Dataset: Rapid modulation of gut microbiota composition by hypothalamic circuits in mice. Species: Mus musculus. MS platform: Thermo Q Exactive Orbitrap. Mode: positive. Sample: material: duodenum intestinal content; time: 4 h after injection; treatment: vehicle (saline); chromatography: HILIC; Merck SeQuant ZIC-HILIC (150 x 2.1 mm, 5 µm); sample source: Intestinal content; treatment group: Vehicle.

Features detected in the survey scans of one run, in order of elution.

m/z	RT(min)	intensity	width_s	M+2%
122.070	18.61	4.3e4	19	-
158.092	18.61	3.3e4	80	-
172.097	18.61	3.2e4	38	-
192.077	18.61	3.2e4	19	-
110.071	18.61	3.2e4	38	-
294.227	18.61	3.1e4	45	-
83.081	18.66	1.1e5	45	-
114.100	18.66	9.7e4	45	-
218.150	18.71	2.9e5	16	-
206.152	18.71	2.7e5	22	-
261.156	18.71	1.8e5	13	-
173.043	18.71	4.6e4	176	-
275.171	18.77	1.4e5	13	-
175.144	18.82	7.0e4	19	-
629.263	18.82	3.2e4	13	-
200.139	18.87	2.8e4	109	-
234.145	18.93	5.8e5	13	-
256.126	18.93	1.4e5	16	-
90.094	18.93	3.1e4	19	-
116.066	18.93	3.0e4	70	-
164.921	18.93	2.8e4	70	-
114.063	18.98	2.5e5	54	-
130.134	18.98	1.3e5	13	-
175.954	18.98	6.7e4	151	-
283.103	18.98	4.2e4	90	-
355.340	18.98	3.0e4	96	-
158.154	18.98	2.8e4	48	-
168.123	19.03	1.4e5	572	-
124.039	19.03	3.0e4	42	-
157.133	19.03	2.8e4	26	-
141.113	19.08	5.6e5	51	-
114.062	19.08	3.2e5	122	-
81.042	19.08	9.8e4	29	-
156.150	19.08	8.4e4	13	-
199.108	19.08	4.3e4	106	-
155.974	19.08	3.9e4	102	-
81.025	19.08	3.7e4	64	-
134.045	19.08	3.0e4	90	-
96.044	19.14	1.3e5	675	-
75.100	19.14	1.1e5	678	-
83.041	19.14	1.1e5	80	-
114.034	19.14	9.3e4	32	-
291.033	19.14	4.0e4	176	-
200.996	19.14	3.2e4	48	-
267.962	19.14	2.9e4	83	-
109.076	19.19	9.4e4	19	-
395.715	19.25	5.6e4	22	-
183.965	19.30	3.6e4	147	-
143.154	19.41	4.2e4	16	-
658.539	19.41	3.2e4	80	-
121.084	19.46	6.8e4	54	-
231.170	19.46	6.2e4	32	-
126.091	19.46	5.7e4	109	-
292.227	19.46	4.6e4	38	-
111.044	19.46	4.3e4	157	-
192.077	19.46	3.9e4	22	-
264.120	19.46	3.7e4	54	-
295.227	19.46	3.7e4	58	-
126.128	19.46	3.4e4	99	-
97.040	19.51	7.9e4	671	-
89.079	19.51	4.7e4	643	-
156.065	19.51	4.0e4	549	-
186.076	19.51	3.9e4	164	-
426.321	19.51	3.5e4	141	-
377.299	19.51	3.3e4	99	-
188.128	19.51	3.2e4	257	-
134.106	19.51	3.1e4	58	-
174.953	19.51	3.0e4	61	-
148.080	19.51	2.9e4	26	-
161.165	19.57	1.6e5	19	-
250.903	19.62	3.4e4	99	-
199.917	19.62	3.1e4	70	-
277.922	19.67	5.1e4	90	-
114.076	19.73	5.2e4	144	-
122.071	19.73	3.3e4	109	-
131.129	19.83	1.1e6	16	-
79.990	19.83	6.6e5	58	-
148.993	19.83	3.6e5	115	-
192.944	19.83	2.3e5	112	-
69.045	19.83	1.5e5	703	-
83.040	19.83	1.5e5	32	-
84.066	19.83	5.2e4	93	-
167.923	19.83	3.6e4	96	-
181.899	19.83	3.0e4	61	-
186.124	19.83	2.9e4	26	-
185.077	19.83	2.8e4	22	-
114.034	19.89	1.1e5	74	-
165.925	19.89	1.0e5	96	-
114.055	19.89	7.5e4	13	-
227.925	19.89	6.3e4	77	-
121.974	19.89	5.6e4	189	-
96.922	19.89	2.9e4	102	-
506.493	19.89	2.8e4	83	-
172.956	19.94	8.7e4	147	-
293.895	19.94	3.5e4	35	-
95.064	19.94	3.1e4	57	-
62.060	20.04	6.0e5	559	-
208.918	20.04	8.8e4	90	-
90.088	20.04	4.9e4	315	-
230.211	20.04	4.1e4	282	-
